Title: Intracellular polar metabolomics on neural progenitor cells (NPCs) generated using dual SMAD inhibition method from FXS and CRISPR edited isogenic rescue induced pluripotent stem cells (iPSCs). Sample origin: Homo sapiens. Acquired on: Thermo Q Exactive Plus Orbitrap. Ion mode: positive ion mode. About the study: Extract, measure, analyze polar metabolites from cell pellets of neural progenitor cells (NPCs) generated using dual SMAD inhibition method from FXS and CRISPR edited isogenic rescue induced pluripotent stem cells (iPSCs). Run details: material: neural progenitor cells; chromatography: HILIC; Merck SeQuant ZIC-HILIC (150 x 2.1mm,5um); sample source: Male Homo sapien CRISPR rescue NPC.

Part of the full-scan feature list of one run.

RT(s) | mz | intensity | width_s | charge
751 | 240.050 | 3.3e5 | 12 | -
751 | 988.585 | 1.9e5 | 17 | -
751 | 705.938 | 1.7e5 | 12 | -
751 | 222.039 | 1.3e5 | 13 | -
751 | 621.192 | 1.2e5 | 43 | -
751 | 555.146 | 8.8e4 | 13 | -
751 | 156.029 | 8.4e4 | 10 | -
751 | 80.518 | 7.9e4 | 10 | -
751 | 660.172 | 7.5e4 | 7 | -
751 | 409.145 | 7.1e4 | 12 | -
751 | 492.182 | 6.7e4 | 12 | -
751 | 445.111 | 6.1e4 | 10 | -
751 | 100.051 | 4.7e4 | 40 | -
752 | 988.702 | 1.1e5 | 19 | -
752 | 827.753 | 9.9e4 | 26 | -
752 | 93.057 | 9.8e4 | 20 | -
752 | 366.040 | 7.5e4 | 22 | -
752 | 177.095 | 4.6e4 | 23 | -
752 | 96.064 | 4.3e4 | 38 | -
754 | 148.060 | 3.3e5 | 19 | -
754 | 988.643 | 1.8e5 | 14 | -
754 | 988.524 | 1.8e5 | 10 | -
754 | 119.086 | 1.0e5 | 32 | -
754 | 306.071 | 8.3e4 | 14 | -
754 | 89.060 | 6.4e4 | 23 | -
755 | 988.762 | 1.6e5 | 19 | -
755 | 192.102 | 1.1e5 | 32 | -
755 | 137.020 | 9.3e4 | 26 | -
757 | 94.065 | 3.0e5 | 27 | -
757 | 127.050 | 5.6e4 | 16 | -
757 | 248.112 | 5.1e4 | 26 | -
757 | 154.097 | 5.0e4 | 16 | -
757 | 119.040 | 4.1e4 | 23 | -
758 | 137.075 | 5.6e5 | 22 | -
758 | 137.087 | 1.8e5 | 12 | -
758 | 706.511 | 1.2e5 | 12 | -
758 | 273.653 | 1.0e5 | 16 | -
758 | 257.113 | 4.4e4 | 9 | -
760 | 147.068 | 4.8e4 | 25 | -
760 | 97.040 | 4.3e4 | 14 | -
760 | 191.081 | 4.3e4 | 30 | -
760 | 278.247 | 4.1e4 | 12 | -
762 | 182.092 | 5.7e4 | 22 | -
762 | 165.113 | 4.6e4 | 12 | -
764 | 137.066 | 4.1e5 | 6 | -
764 | 617.822 | 1.8e5 | 9 | -
764 | 714.808 | 1.3e5 | 26 | -
764 | 705.794 | 7.9e4 | 13 | -
764 | 313.933 | 4.8e4 | 16 | -
765 | 141.121 | 4.7e4 | 96 | -
765 | 272.185 | 4.6e4 | 10 | -
765 | 123.060 | 4.5e4 | 9 | -
767 | 714.892 | 1.3e5 | 22 | -
767 | 779.516 | 1.1e5 | 13 | -
768 | 988.522 | 8.0e4 | 13 | -
768 | 530.974 | 4.2e4 | 17 | -
770 | 779.608 | 1.6e5 | 16 | -
770 | 779.334 | 1.1e5 | 17 | -
770 | 779.791 | 9.9e4 | 14 | -
770 | 136.076 | 5.2e4 | 20 | -
770 | 150.055 | 4.6e4 | 19 | -
770 | 87.056 | 4.5e4 | 30 | -
771 | 119.085 | 8.9e4 | 19 | -
771 | 122.060 | 8.4e4 | 51 | -
771 | 212.084 | 4.9e4 | 14 | -
771 | 197.092 | 4.6e4 | 59 | -
771 | 215.157 | 4.3e4 | 10 | -
771 | 324.216 | 4.3e4 | 16 | -
771 | 333.168 | 3.5e4 | 16 | -
773 | 115.095 | 5.4e4 | 120 | -
774 | 714.641 | 1.2e5 | 27 | 3
774 | 229.118 | 5.3e4 | 10 | -
774 | 136.097 | 5.1e4 | 32 | -
774 | 133.079 | 4.0e4 | 10 | -
775 | 779.425 | 1.2e5 | 20 | -
775 | 714.391 | 7.5e4 | 13 | -
775 | 142.050 | 3.8e4 | 16 | -
777 | 70.066 | 4.2e5 | 69 | -
777 | 714.475 | 1.4e5 | 6 | 2
777 | 82.066 | 5.4e4 | 185 | -
777 | 120.066 | 4.8e4 | 23 | -
777 | 122.077 | 4.2e4 | 12 | -
778 | 158.092 | 5.7e5 | 20 | -
778 | 157.108 | 1.2e5 | 20 | -
778 | 766.621 | 6.3e4 | 6 | -
778 | 269.211 | 5.4e4 | 32 | -
778 | 184.108 | 4.9e4 | 7 | -
778 | 215.102 | 4.8e4 | 25 | -
778 | 106.100 | 4.3e4 | 13 | -
778 | 95.086 | 3.9e4 | 14 | -
778 | 137.107 | 3.8e4 | 20 | -
780 | 219.109 | 5.3e5 | 20 | -
780 | 706.224 | 2.6e5 | 32 | -
780 | 197.101 | 1.9e5 | 23 | -
780 | 711.934 | 1.3e5 | 22 | -
780 | 766.697 | 9.1e4 | 10 | -
780 | 988.763 | 6.6e4 | 16 | -
780 | 105.045 | 6.0e4 | 127 | -
780 | 292.186 | 5.0e4 | 20 | -
780 | 257.113 | 4.6e4 | 46 | -
780 | 180.138 | 4.6e4 | 16 | -
780 | 200.092 | 4.1e4 | 40 | -
781 | 705.794 | 1.3e5 | 25 | -
781 | 247.176 | 1.1e5 | 29 | -
781 | 386.206 | 1.1e5 | 17 | -
781 | 988.407 | 7.0e4 | 12 | -
781 | 83.086 | 4.2e4 | 39 | -
781 | 87.044 | 4.0e4 | 14 | -
783 | 175.111 | 3.1e5 | 23 | -
783 | 175.108 | 1.5e5 | 20 | -
783 | 714.558 | 1.1e5 | 35 | -
783 | 131.129 | 7.3e4 | 45 | -
783 | 206.024 | 6.9e4 | 13 | -
783 | 712.077 | 6.4e4 | 30 | -
784 | 175.106 | 6.9e4 | 14 | -
784 | 621.819 | 6.4e4 | 10 | -
784 | 196.106 | 6.3e4 | 12 | -
784 | 101.116 | 5.2e4 | 19 | -
784 | 150.091 | 4.9e4 | 17 | -
784 | 154.097 | 4.7e4 | 42 | -
786 | 706.511 | 1.1e5 | 68 | -
786 | 744.588 | 1.1e5 | 17 | -
786 | 175.096 | 6.8e4 | 14 | -
786 | 131.101 | 6.3e4 | 19 | -
786 | 136.076 | 4.7e4 | 42 | -
786 | 383.217 | 4.2e4 | 13 | -
786 | 278.247 | 4.1e4 | 10 | -
787 | 618.198 | 2.2e5 | 12 | -
787 | 712.363 | 6.4e4 | 17 | -
787 | 570.998 | 4.8e4 | 16 | -
787 | 126.066 | 4.6e4 | 39 | -
788 | 222.112 | 7.1e4 | 32 | -
788 | 265.111 | 4.1e4 | 13 | -
790 | 198.079 | 5.3e4 | 42 | -
790 | 182.092 | 5.2e4 | 27 | -
790 | 122.096 | 5.0e4 | 10 | -
790 | 152.082 | 5.0e4 | 43 | -
790 | 166.064 | 4.8e4 | 30 | -
793 | 428.036 | 6.6e4 | 13 | -
793 | 988.702 | 6.4e4 | 10 | -
793 | 248.113 | 5.0e4 | 42 | -
793 | 313.175 | 4.4e4 | 29 | -
794 | 300.891 | 6.1e4 | 120 | -
794 | 212.104 | 5.7e4 | 20 | -
794 | 206.067 | 5.4e4 | 25 | -
794 | 117.139 | 4.0e4 | 19 | -
796 | 621.193 | 1.7e5 | 12 | 2
796 | 118.082 | 7.9e4 | 26 | -
796 | 830.671 | 5.6e4 | 16 | -
796 | 123.051 | 4.7e4 | 16 | -
796 | 993.503 | 4.4e4 | 10 | -
796 | 132.089 | 4.2e4 | 52 | -
796 | 128.107 | 3.7e4 | 19 | -
797 | 133.079 | 4.5e4 | 41 | -
799 | 168.102 | 4.0e4 | 41 | -
799 | 89.073 | 3.5e4 | 7 | -
800 | 706.081 | 2.3e5 | 13 | -
800 | 828.923 | 8.1e4 | 19 | -
800 | 215.102 | 4.7e4 | 172 | -
801 | 823.425 | 5.9e4 | 17 | -
801 | 161.128 | 5.4e4 | 93 | -
801 | 128.082 | 4.9e4 | 14 | -
803 | 229.166 | 2.8e5 | 35 | -
803 | 113.090 | 1.2e5 | 35 | -
803 | 618.448 | 7.8e4 | 10 | -
803 | 179.154 | 6.6e4 | 51 | -
803 | 120.091 | 5.3e4 | 111 | -
803 | 105.110 | 5.0e4 | 20 | -
803 | 185.165 | 4.3e4 | 12 | -
803 | 120.081 | 3.6e4 | 12 | -
804 | 192.138 | 4.3e4 | 33 | -
804 | 172.169 | 3.7e4 | 16 | -
804 | 166.064 | 3.3e4 | 10 | -
806 | 144.102 | 5.2e4 | 135 | -
806 | 122.096 | 4.9e4 | 36 | -
806 | 148.108 | 4.7e4 | 13 | -
806 | 193.122 | 4.6e4 | 29 | -
806 | 124.112 | 3.7e4 | 23 | -
806 | 285.200 | 3.5e4 | 6 | -
806 | 188.129 | 3.3e4 | 13 | -
807 | 229.118 | 5.2e4 | 71 | -
807 | 292.186 | 4.4e4 | 19 | -
807 | 180.138 | 3.8e4 | 36 | -
807 | 75.058 | 3.7e4 | 20 | -
809 | 118.091 | 9.0e4 | 52 | -
809 | 101.060 | 6.3e4 | 32 | -
809 | 823.595 | 5.5e4 | 17 | -
809 | 122.085 | 5.3e4 | 35 | -
809 | 136.097 | 4.9e4 | 17 | -
809 | 136.067 | 4.3e4 | 9 | -
809 | 163.075 | 3.4e4 | 13 | -
810 | 174.160 | 5.7e4 | 77 | -
810 | 570.998 | 4.6e4 | 16 | -
810 | 117.066 | 3.9e4 | 16 | -
810 | 128.954 | 3.5e4 | 14 | -
812 | 118.083 | 7.2e4 | 16 | -
812 | 621.693 | 6.9e4 | 14 | -
812 | 206.025 | 5.5e4 | 62 | -
812 | 766.775 | 4.5e4 | 13 | -
812 | 158.117 | 4.4e4 | 54 | -
812 | 127.050 | 3.6e4 | 14 | -
812 | 198.112 | 3.4e4 | 26 | -
813 | 133.101 | 4.7e4 | 110 | -
813 | 333.168 | 4.5e4 | 35 | -
813 | 195.088 | 3.7e4 | 17 | -
815 | 383.217 | 5.1e4 | 30 | -
815 | 184.108 | 4.0e4 | 14 | -
815 | 172.112 | 3.7e4 | 13 | -
816 | 618.073 | 2.5e5 | 9 | -
816 | 115.050 | 3.0e4 | 7 | -
817 | 252.163 | 1.3e5 | 26 | -
817 | 213.094 | 5.6e4 | 113 | -
817 | 168.113 | 5.2e4 | 139 | -
817 | 200.058 | 3.3e4 | 13 | -
819 | 212.105 | 4.8e4 | 16 | -
819 | 83.086 | 4.5e4 | 58 | -
819 | 268.119 | 4.1e4 | 20 | -
819 | 429.278 | 3.9e4 | 28 | -
819 | 268.186 | 3.4e4 | 13 | -
820 | 830.589 | 6.3e4 | 39 | -
820 | 123.051 | 5.0e4 | 22 | -
820 | 191.081 | 4.4e4 | 38 | -
820 | 160.116 | 4.1e4 | 14 | -
820 | 200.092 | 3.8e4 | 9 | -
820 | 530.974 | 3.5e4 | 17 | -
822 | 91.055 | 1.1e5 | 59 | -
822 | 118.083 | 6.4e4 | 6 | -
822 | 123.060 | 5.1e4 | 16 | -
822 | 128.107 | 3.5e4 | 13 | -
823 | 618.323 | 1.6e5 | 12 | -
823 | 712.005 | 6.3e4 | 19 | -
823 | 744.769 | 6.2e4 | 10 | -
823 | 178.072 | 4.4e4 | 35 | -
823 | 112.039 | 3.7e4 | 12 | -
825 | 706.654 | 5.5e4 | 52 | -
825 | 621.067 | 4.6e4 | 7 | -
825 | 210.133 | 4.1e4 | 19 | -
825 | 184.097 | 3.7e4 | 16 | -
826 | 176.118 | 8.2e4 | 28 | -
826 | 988.704 | 7.7e4 | 9 | -
826 | 192.113 | 5.5e4 | 42 | -
826 | 179.154 | 5.2e4 | 10 | -
826 | 128.143 | 4.8e4 | 78 | -
826 | 166.064 | 3.7e4 | 32 | -
828 | 711.933 | 5.5e4 | 13 | -
828 | 156.991 | 5.3e4 | 101 | -
828 | 147.092 | 3.6e4 | 28 | -
828 | 234.185 | 3.1e4 | 10 | -
829 | 209.092 | 4.2e4 | 19 | -
829 | 209.149 | 4.0e4 | 23 | -
830 | 618.448 | 7.2e4 | 17 | -
830 | 196.107 | 4.1e4 | 14 | -
830 | 206.102 | 4.1e4 | 12 | -
832 | 292.186 | 4.6e4 | 29 | -
832 | 150.091 | 3.8e4 | 26 | -
832 | 137.107 | 3.7e4 | 12 | -
833 | 118.083 | 7.1e4 | 38 | -
833 | 280.186 | 4.8e4 | 35 | -
833 | 127.050 | 4.6e4 | 45 | -
833 | 120.081 | 4.3e4 | 43 | -
833 | 272.185 | 3.8e4 | 30 | -
833 | 570.998 | 3.5e4 | 10 | -
835 | 823.593 | 9.5e4 | 14 | -
835 | 123.060 | 4.9e4 | 13 | -
835 | 212.105 | 4.8e4 | 13 | -
835 | 198.079 | 4.6e4 | 25 | -
835 | 136.067 | 3.9e4 | 28 | -
835 | 105.106 | 3.5e4 | 9 | -
836 | 122.086 | 5.7e4 | 28 | -
838 | 828.924 | 6.8e4 | 9 | -
838 | 621.819 | 5.2e4 | 16 | -
838 | 257.113 | 5.1e4 | 117 | -
839 | 617.947 | 2.9e5 | 35 | -
839 | 212.084 | 5.3e4 | 138 | -
839 | 164.070 | 4.2e4 | 75 | -
839 | 154.097 | 4.1e4 | 28 | -
839 | 233.967 | 3.6e4 | 9 | -
839 | 200.092 | 3.3e4 | 20 | -
841 | 313.175 | 6.1e4 | 36 | -
841 | 182.081 | 5.4e4 | 98 | -
841 | 414.877 | 4.8e4 | 43 | -
841 | 148.087 | 4.6e4 | 17 | -
841 | 75.094 | 4.5e4 | 43 | -
841 | 210.112 | 4.1e4 | 46 | -
842 | 162.112 | 1.9e5 | 12 | -
842 | 714.724 | 9.9e4 | 16 | -
842 | 176.118 | 7.8e4 | 12 | -
842 | 197.128 | 6.1e4 | 139 | -
842 | 87.056 | 5.4e4 | 127 | -
842 | 192.113 | 5.2e4 | 16 | -
842 | 169.133 | 4.7e4 | 43 | -
842 | 278.247 | 4.7e4 | 12 | -
842 | 248.112 | 4.2e4 | 20 | -
843 | 621.067 | 4.0e4 | 12 | -
843 | 133.079 | 3.4e4 | 23 | -
843 | 201.972 | 3.4e4 | 10 | -
845 | 180.138 | 4.3e4 | 20 | -
845 | 185.165 | 4.0e4 | 14 | -
845 | 150.091 | 3.9e4 | 17 | -
846 | 993.303 | 5.4e4 | 13 | -
846 | 122.085 | 4.4e4 | 16 | -
848 | 988.642 | 9.2e4 | 26 | -
848 | 164.930 | 5.2e4 | 13 | -
848 | 197.092 | 5.0e4 | 30 | -
848 | 161.071 | 3.5e4 | 17 | -
849 | 618.449 | 9.4e4 | 14 | -
849 | 212.105 | 4.3e4 | 7 | -
849 | 174.001 | 3.7e4 | 13 | -
851 | 744.679 | 7.9e4 | 23 | -
851 | 96.064 | 4.6e4 | 112 | -
851 | 101.116 | 4.6e4 | 58 | -
851 | 109.101 | 3.7e4 | 17 | -
851 | 184.108 | 3.7e4 | 10 | -
851 | 145.019 | 3.3e4 | 12 | -
852 | 766.697 | 9.3e4 | 10 | -
854 | 830.756 | 4.4e4 | 10 | -
855 | 710.792 | 7.9e4 | 6 | -
855 | 823.760 | 7.1e4 | 61 | -
855 | 712.006 | 5.7e4 | 17 | -
855 | 95.086 | 4.8e4 | 20 | -
855 | 268.186 | 3.9e4 | 22 | -
855 | 383.217 | 3.8e4 | 48 | -
855 | 178.086 | 3.8e4 | 28 | -
855 | 115.050 | 3.6e4 | 19 | -
857 | 81.070 | 3.4e4 | 10 | -
858 | 766.775 | 1.0e5 | 23 | -
858 | 172.112 | 5.1e4 | 94 | -
858 | 209.149 | 5.0e4 | 36 | -
858 | 177.095 | 3.8e4 | 14 | -
858 | 198.112 | 3.7e4 | 16 | -
858 | 137.107 | 3.7e4 | 13 | -
859 | 105.106 | 4.1e4 | 17 | -
862 | 91.055 | 1.0e5 | 58 | -
862 | 830.420 | 8.4e4 | 25 | -
862 | 198.079 | 4.4e4 | 7 | -
862 | 248.113 | 4.0e4 | 12 | -
862 | 201.972 | 3.9e4 | 12 | -
862 | 152.082 | 3.8e4 | 38 | -
864 | 621.067 | 6.9e4 | 17 | -
864 | 123.051 | 5.6e4 | 41 | -
864 | 168.102 | 4.5e4 | 19 | -
864 | 105.099 | 4.2e4 | 39 | -
865 | 823.593 | 6.9e4 | 29 | -
867 | 714.808 | 6.8e4 | 12 | -
867 | 180.044 | 3.8e4 | 14 | -
868 | 618.323 | 1.2e5 | 17 | -
868 | 174.160 | 4.6e4 | 16 | -
868 | 107.070 | 3.9e4 | 10 | -
870 | 712.149 | 1.1e5 | 17 | -
870 | 123.060 | 5.1e4 | 30 | -
870 | 279.101 | 4.0e4 | 13 | -
871 | 744.861 | 8.4e4 | 10 | -
871 | 617.696 | 7.4e4 | 17 | -
871 | 132.089 | 4.5e4 | 49 | -
872 | 118.083 | 7.7e4 | 6 | -
872 | 122.086 | 5.0e4 | 16 | -
872 | 210.112 | 4.6e4 | 23 | -
872 | 158.117 | 4.0e4 | 61 | -
872 | 184.097 | 3.9e4 | 7 | -
872 | 105.106 | 3.8e4 | 14 | -
874 | 222.181 | 4.0e4 | 12 | -
875 | 124.112 | 4.1e4 | 45 | -
877 | 145.049 | 4.4e4 | 16 | -
877 | 163.075 | 3.3e4 | 9 | -
877 | 278.247 | 3.3e4 | 19 | -
878 | 830.504 | 6.5e4 | 13 | -
880 | 706.654 | 6.5e4 | 28 | -
880 | 88.079 | 5.8e4 | 29 | -
881 | 334.960 | 4.2e4 | 13 | -
881 | 188.129 | 3.3e4 | 12 | -
881 | 120.081 | 3.3e4 | 9 | -
881 | 78.897 | 3.2e4 | 9 | -
883 | 621.694 | 9.9e4 | 74 | -
883 | 117.139 | 4.3e4 | 41 | -
884 | 154.097 | 5.2e4 | 10 | -
884 | 210.112 | 4.6e4 | 20 | -
884 | 213.094 | 4.0e4 | 48 | -
884 | 206.067 | 4.0e4 | 72 | -
884 | 174.160 | 3.6e4 | 10 | -
884 | 102.013 | 3.6e4 | 23 | -
886 | 206.025 | 1.0e5 | 32 | -
886 | 185.165 | 4.4e4 | 35 | -
886 | 333.168 | 3.9e4 | 30 | -
886 | 712.364 | 3.4e4 | 13 | -
887 | 711.935 | 9.0e4 | 12 | -
887 | 766.851 | 6.7e4 | 14 | -
887 | 830.422 | 5.5e4 | 13 | -
887 | 141.121 | 4.8e4 | 9 | -
887 | 240.142 | 4.3e4 | 29 | -
887 | 294.202 | 4.1e4 | 17 | -
887 | 176.118 | 4.0e4 | 9 | -
888 | 137.107 | 4.2e4 | 23 | -
888 | 112.039 | 4.1e4 | 43 | -
888 | 358.233 | 4.0e4 | 14 | -
888 | 177.095 | 3.9e4 | 10 | -
890 | 74.099 | 6.9e4 | 67 | -
890 | 118.083 | 6.3e4 | 12 | -
890 | 197.092 | 5.1e4 | 38 | -
890 | 122.086 | 4.5e4 | 20 | -
890 | 97.029 | 3.8e4 | 22 | -
